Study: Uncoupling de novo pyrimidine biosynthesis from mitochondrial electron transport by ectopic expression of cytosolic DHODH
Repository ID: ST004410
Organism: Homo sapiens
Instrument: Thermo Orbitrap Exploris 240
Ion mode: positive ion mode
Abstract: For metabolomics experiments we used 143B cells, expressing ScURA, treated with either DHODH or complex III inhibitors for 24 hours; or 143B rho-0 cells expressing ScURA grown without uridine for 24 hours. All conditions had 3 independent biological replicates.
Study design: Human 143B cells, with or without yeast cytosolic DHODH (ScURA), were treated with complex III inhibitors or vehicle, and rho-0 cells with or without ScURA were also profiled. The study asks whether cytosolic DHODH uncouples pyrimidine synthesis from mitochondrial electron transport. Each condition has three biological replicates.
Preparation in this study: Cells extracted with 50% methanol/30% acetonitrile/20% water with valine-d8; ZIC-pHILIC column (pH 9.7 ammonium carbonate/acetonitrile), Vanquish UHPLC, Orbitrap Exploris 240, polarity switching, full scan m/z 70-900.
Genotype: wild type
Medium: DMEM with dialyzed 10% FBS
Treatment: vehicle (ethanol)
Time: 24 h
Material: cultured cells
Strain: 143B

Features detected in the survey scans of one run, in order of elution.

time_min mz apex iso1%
14.50 751.776 1.1e6 -
14.50 843.305 1.0e6 58
14.50 527.887 8.2e5 -
14.50 824.767 7.9e5 -
14.50 404.887 7.7e5 -
14.50 663.848 7.4e5 -
14.50 572.807 7.4e5 -
14.50 488.869 7.2e5 -
14.50 837.717 6.6e5 -
14.50 68.728 5.9e5 -
14.50 772.286 5.5e5 -
14.50 885.296 5.1e5 -
14.50 542.321 4.7e5 -
14.50 173.078 4.6e5 -
14.50 105.988 3.9e5 -
14.50 699.295 3.8e5 -
14.50 381.904 3.7e5 -
14.50 85.221 3.3e5 -
14.50 571.349 3.2e5 -
14.50 186.957 3.2e5 -
14.50 80.869 2.3e5 -
14.50 77.425 2.2e5 -
14.50 211.952 2.0e5 -
14.50 77.205 1.8e5 -
14.50 79.725 1.6e5 -
14.50 234.967 1.4e5 -
14.50 121.710 1.3e5 -
14.51 812.305 1.2e6 -
14.51 740.785 1.1e6 -
14.51 817.722 9.8e5 -
14.51 875.776 9.8e5 -
14.51 762.767 8.8e5 -
14.51 739.314 8.7e5 -
14.51 358.919 8.0e5 -
14.51 666.322 7.9e5 84
14.51 865.287 6.8e5 65
14.51 340.896 6.8e5 -
14.51 870.704 6.6e5 -
14.51 65.870 6.3e5 -
14.51 886.768 6.2e5 -
14.51 357.909 5.2e5 -
14.51 846.749 5.0e5 -
14.51 442.875 4.7e5 -
14.51 668.296 4.0e5 -
14.51 814.278 3.9e5 84
14.51 624.832 3.6e5 -
14.51 540.349 2.9e5 -
14.51 753.749 2.6e5 -
14.51 95.219 2.4e5 -
14.51 358.900 2.3e5 -
14.51 203.223 2.2e5 -
14.51 85.535 2.0e5 -
14.51 72.081 1.7e5 -
14.51 106.216 1.6e5 -
14.53 784.735 1.0e6 -
14.53 831.813 9.3e5 -
14.53 705.839 9.2e5 -
14.53 582.340 8.4e5 -
14.53 528.856 8.3e5 -
14.53 63.428 8.0e5 -
14.53 866.758 7.4e5 -
14.53 526.832 6.5e5 -
14.53 435.856 6.0e5 -
14.53 251.944 5.2e5 -
14.53 68.312 5.1e5 -
14.53 75.201 5.0e5 -
14.53 615.313 4.8e5 -
14.53 102.974 4.6e5 -
14.53 423.880 4.3e5 -
14.53 79.648 4.0e5 -
14.53 647.784 3.6e5 -
14.53 248.931 3.4e5 -
14.53 877.749 3.3e5 -
14.53 73.197 3.2e5 -
14.53 88.979 3.2e5 -
14.53 142.967 2.9e5 -
14.53 91.422 2.9e5 -
14.53 824.798 2.9e5 -
14.53 743.761 2.9e5 -
14.53 77.644 2.8e5 -
14.53 710.287 2.8e5 -
14.53 171.063 2.7e5 -
14.53 584.313 2.2e5 -
14.53 94.866 1.8e5 -
14.53 67.874 1.5e5 -
14.54 855.767 1.3e6 -
14.54 678.770 1.2e6 -
14.54 717.833 1.1e6 -
14.54 499.828 1.1e6 -
14.54 274.920 1.0e6 -
14.54 728.323 9.9e5 82
14.54 590.856 9.7e5 -
14.54 633.851 9.2e5 -
14.54 793.767 9.1e5 -
14.54 593.331 7.5e5 -
14.54 719.305 5.7e5 -
14.54 815.749 5.7e5 -
14.54 292.921 5.3e5 -
14.54 60.985 4.5e5 -
14.54 657.304 4.5e5 71
14.54 217.105 3.4e5 -
14.54 897.758 3.3e5 -
14.54 838.219 2.7e5 -
14.54 790.323 2.6e5 -
14.54 857.740 2.0e5 -
14.54 122.058 2.0e5 -
14.54 71.538 1.8e5 -
14.54 80.086 1.7e5 -
14.54 805.260 1.5e5 -
14.56 709.785 1.1e6 -
14.56 823.296 1.1e6 -
14.56 697.323 9.8e5 -
14.56 686.332 9.1e5 75
14.56 789.822 8.5e5 -
14.56 317.916 8.4e5 -
14.56 862.813 8.0e5 -
14.56 699.797 7.5e5 44
14.56 613.340 6.9e5 52
14.56 106.972 5.7e5 -
14.56 442.901 5.4e5 -
14.56 621.857 5.3e5 -
14.56 550.870 5.3e5 -
14.56 532.833 5.0e5 -
14.56 761.296 4.9e5 102
14.56 646.313 4.0e5 -
14.56 773.758 4.0e5 -
14.56 794.268 3.9e5 -
14.56 848.722 3.7e5 -
14.56 822.743 3.4e5 -
14.56 509.349 3.1e5 -
14.56 741.287 3.0e5 -
14.56 679.273 3.0e5 -
14.56 540.850 2.7e5 -
14.56 128.974 2.5e5 -
14.56 813.307 2.2e5 -
14.56 90.201 2.0e5 -
14.56 86.756 1.8e5 -
14.58 625.803 1.3e6 -
14.58 571.851 1.3e6 57
14.58 382.879 1.3e6 -
14.58 234.911 1.3e6 -
14.58 234.912 1.2e6 -
14.58 835.758 7.0e5 -
14.58 634.852 6.9e5 -
14.58 834.287 6.5e5 -
14.58 624.331 6.3e5 -
14.58 678.786 6.0e5 -
14.58 678.816 4.9e5 -
14.58 795.740 4.1e5 -
14.58 446.826 3.7e5 -
14.58 65.867 3.4e5 -
14.58 85.221 3.1e5 -
14.58 463.873 2.8e5 -
14.58 318.888 2.4e5 -
14.58 612.870 2.2e5 -
14.58 201.073 1.9e5 -
14.58 95.219 1.8e5 -
14.58 210.943 1.8e5 -
14.59 739.815 9.7e5 -
14.59 559.856 7.3e5 -
14.59 340.870 5.7e5 -
14.59 226.926 5.4e5 -
14.59 593.807 4.7e5 -
14.59 633.350 3.7e5 -
14.59 721.779 3.3e5 71
14.59 253.932 2.8e5 -
14.59 517.865 2.5e5 -
14.59 127.969 1.8e5 -
14.59 316.188 1.8e5 -
14.59 76.203 1.7e5 -
14.61 747.830 8.3e5 -
14.61 340.893 6.7e5 -
14.61 750.304 6.3e5 -
14.61 380.890 4.9e5 -
14.61 635.322 4.8e5 81
14.61 466.887 3.8e5 -
14.61 802.817 3.5e5 -
14.62 768.781 4.2e5 -
14.62 606.295 3.8e5 -
14.62 626.291 3.4e5 -
14.62 128.945 2.8e5 -
14.64 757.790 8.7e5 -
14.64 735.808 8.3e5 -
14.64 746.799 7.2e5 -
14.64 830.781 6.6e5 -
14.64 808.800 6.2e5 -
14.64 651.825 5.9e5 -
14.64 841.772 5.4e5 -
14.64 684.797 5.3e5 -
14.64 274.923 4.9e5 -
14.64 128.948 4.3e5 -
14.64 128.960 4.0e5 -
14.64 872.773 4.0e5 -
14.64 719.745 3.4e5 -
14.64 717.773 3.2e5 -
14.64 737.781 3.1e5 -
14.64 686.759 3.0e5 -
14.64 695.790 3.0e5 -
14.64 128.960 2.6e5 -
14.64 706.783 1.8e5 -
14.64 348.881 1.5e5 -
14.65 704.808 1.1e6 -
14.65 620.825 8.4e5 -
14.65 715.799 7.8e5 -
14.65 693.817 7.8e5 20
14.65 662.816 6.5e5 -
14.65 724.817 6.5e5 -
14.65 631.816 6.1e5 -
14.65 673.808 6.1e5 -
14.65 128.958 5.7e5 -
14.65 766.808 5.0e5 -
14.65 861.782 4.8e5 -
14.65 589.825 4.7e5 -
14.65 613.781 4.5e5 -
14.65 810.773 4.3e5 -
14.65 600.816 4.2e5 -
14.65 549.807 4.0e5 -
14.65 547.834 3.8e5 -
14.65 611.807 3.6e5 -
14.65 852.764 3.2e5 -
14.65 538.816 2.8e5 -
14.65 443.843 2.1e5 -
14.65 128.964 1.4e5 -
14.67 819.790 8.7e5 -
14.67 777.799 8.6e5 -
14.67 788.790 8.0e5 -
14.67 816.786 7.7e5 -
14.67 799.781 6.3e5 -
14.67 736.750 6.1e5 -
14.67 642.811 5.8e5 -
14.67 726.791 5.8e5 -
14.67 798.750 5.3e5 -
14.67 850.791 5.2e5 -
14.67 682.826 5.1e5 -
14.67 653.798 4.0e5 -
14.67 609.835 3.9e5 -
14.67 780.713 3.8e5 -
14.67 569.816 3.8e5 -
14.67 640.835 3.3e5 -
14.67 807.768 3.2e5 -
14.67 779.772 3.1e5 -
14.67 527.825 2.9e5 -
14.67 578.834 2.7e5 -
14.67 675.782 2.7e5 -
14.67 619.794 2.2e5 -
14.67 610.777 1.9e5 -
14.67 63.198 1.7e5 -
14.68 674.749 1.3e6 -
14.68 754.786 1.1e6 -
14.68 714.768 9.7e5 -
14.68 436.841 9.3e5 -
14.68 838.768 6.9e5 -
14.68 710.822 5.7e5 -
14.68 626.840 5.4e5 -
14.68 796.777 5.0e5 -
14.68 776.768 4.8e5 -
14.68 659.812 4.5e5 -
14.68 785.786 4.3e5 -
14.68 628.812 4.2e5 -
14.68 820.732 4.2e5 -
14.68 701.804 4.0e5 -
14.68 714.742 4.0e5 -
14.68 622.798 4.0e5 -
14.68 827.777 4.0e5 -
14.68 712.795 3.9e5 -
14.68 743.795 3.7e5 -
14.68 681.795 3.6e5 -
14.68 794.804 3.6e5 -
14.68 639.803 3.3e5 -
14.68 758.732 3.0e5 -
14.68 226.928 2.7e5 -
14.68 858.777 2.7e5 -
14.68 570.784 2.6e5 -
14.68 869.768 2.5e5 -
14.68 633.791 2.4e5 -
14.68 690.813 2.3e5 -
14.68 672.778 2.0e5 -
14.70 597.812 3.0e5 -
14.70 814.725 2.3e5 -
14.70 526.819 1.8e5 -
14.70 650.822 1.6e5 -
14.70 138.919 1.3e5 -
14.72 330.877 1.3e6 -
14.72 374.867 8.2e5 -
14.72 708.759 7.2e5 -
14.72 748.778 7.1e5 -
14.72 646.759 7.0e5 -
14.72 668.741 6.0e5 -
14.72 690.723 5.3e5 -
14.72 624.752 5.3e5 -
14.72 770.759 4.9e5 -
14.72 730.742 4.9e5 -
14.72 725.763 2.3e5 -
14.72 792.741 2.1e5 -
14.72 604.794 1.8e5 -
14.72 228.910 1.8e5 -
14.72 731.772 1.7e5 -
14.72 62.723 1.2e5 -
14.72 72.721 1.1e5 -
14.73 312.892 1.2e6 -
14.73 540.795 1.2e6 -
14.73 580.813 1.1e6 -
14.73 602.795 1.1e6 -
14.73 686.777 1.0e6 19
14.73 664.796 9.8e5 -
14.73 562.777 8.9e5 -
14.73 662.733 4.7e5 -
14.73 452.815 3.8e5 -
14.73 832.760 3.2e5 -
14.73 458.810 3.0e5 -
14.73 640.726 3.0e5 -
14.73 520.784 2.9e5 -
14.73 586.757 2.6e5 -
14.73 854.742 2.5e5 -
14.73 752.724 2.5e5 -
14.73 542.793 2.4e5 -
14.73 759.768 2.4e5 -
14.73 569.788 2.1e5 -
14.73 226.911 2.0e5 -
14.73 582.812 1.7e5 -
14.73 768.698 1.5e5 -
14.73 836.708 1.5e5 -
14.73 644.786 1.5e5 -
14.73 648.758 1.2e5 -
14.73 705.755 1.1e5 -
14.73 666.795 1.1e5 -
14.75 518.813 1.2e6 -
14.75 496.831 1.1e6 -
14.75 624.777 1.0e6 -
14.75 374.828 9.2e5 -
14.75 600.733 7.1e5 -
14.75 702.751 6.2e5 -
14.75 556.769 6.1e5 -
14.75 680.769 6.1e5 -
14.75 578.751 5.0e5 -
14.75 346.851 4.3e5 -
14.75 684.715 3.1e5 -
14.75 746.715 2.9e5 -
14.75 536.785 2.3e5 -
14.75 742.770 1.8e5 -
14.75 270.900 1.7e5 -
14.75 498.829 1.7e5 -
14.75 560.829 1.6e5 -
14.75 598.785 1.6e5 -
14.75 682.768 1.3e5 -
14.75 704.750 1.2e5 -
14.75 626.775 1.1e5 -
14.75 775.742 9.7e4 -
14.76 558.831 1.2e6 -
14.76 534.761 8.7e5 -
14.76 80.954 8.2e5 -
14.76 640.751 6.0e5 -
14.76 496.766 3.7e5 -
14.76 718.725 3.1e5 -
14.76 706.697 3.1e5 -
14.76 848.734 2.5e5 -
14.76 302.855 2.4e5 -
14.76 576.803 2.4e5 -
14.76 520.811 2.1e5 -
14.76 474.784 2.1e5 -
14.76 656.699 1.6e5 -
14.76 286.874 1.3e5 -
14.76 386.837 9.6e4 -
14.78 450.804 1.1e6 -
14.78 472.786 1.0e6 -
14.78 328.866 7.9e5 -
14.78 284.876 7.8e5 -
14.78 574.805 7.5e5 -
14.78 412.848 7.3e5 -
14.78 596.787 7.0e5 -
14.78 510.742 6.9e5 -
14.78 444.770 6.6e5 -
14.78 534.787 6.6e5 -
14.78 618.769 5.8e5 -
14.78 430.794 5.1e5 -
14.78 764.752 3.9e5 -
14.78 550.735 3.5e5 -
14.78 368.820 3.3e5 -
14.78 786.733 3.3e5 -
14.78 452.802 2.9e5 -
14.78 436.828 2.9e5 -
14.78 144.931 2.7e5 -
14.78 594.725 2.6e5 -
14.78 164.898 2.2e5 -
14.78 740.707 2.0e5 -
14.78 330.864 1.9e5 -
14.78 342.848 1.9e5 -
14.78 514.803 1.7e5 -
14.78 620.767 1.6e5 -
14.78 474.849 1.6e5 -
14.78 602.731 1.5e5 -
14.78 642.750 1.3e5 -
14.78 144.932 1.2e5 -
14.78 122.945 1.2e5 -
14.78 614.759 1.2e5 -
14.78 186.924 1.2e5 -
14.78 552.733 1.0e5 -
14.78 672.699 1.0e5 -
14.79 202.892 1.1e6 -
14.79 324.830 1.0e6 -
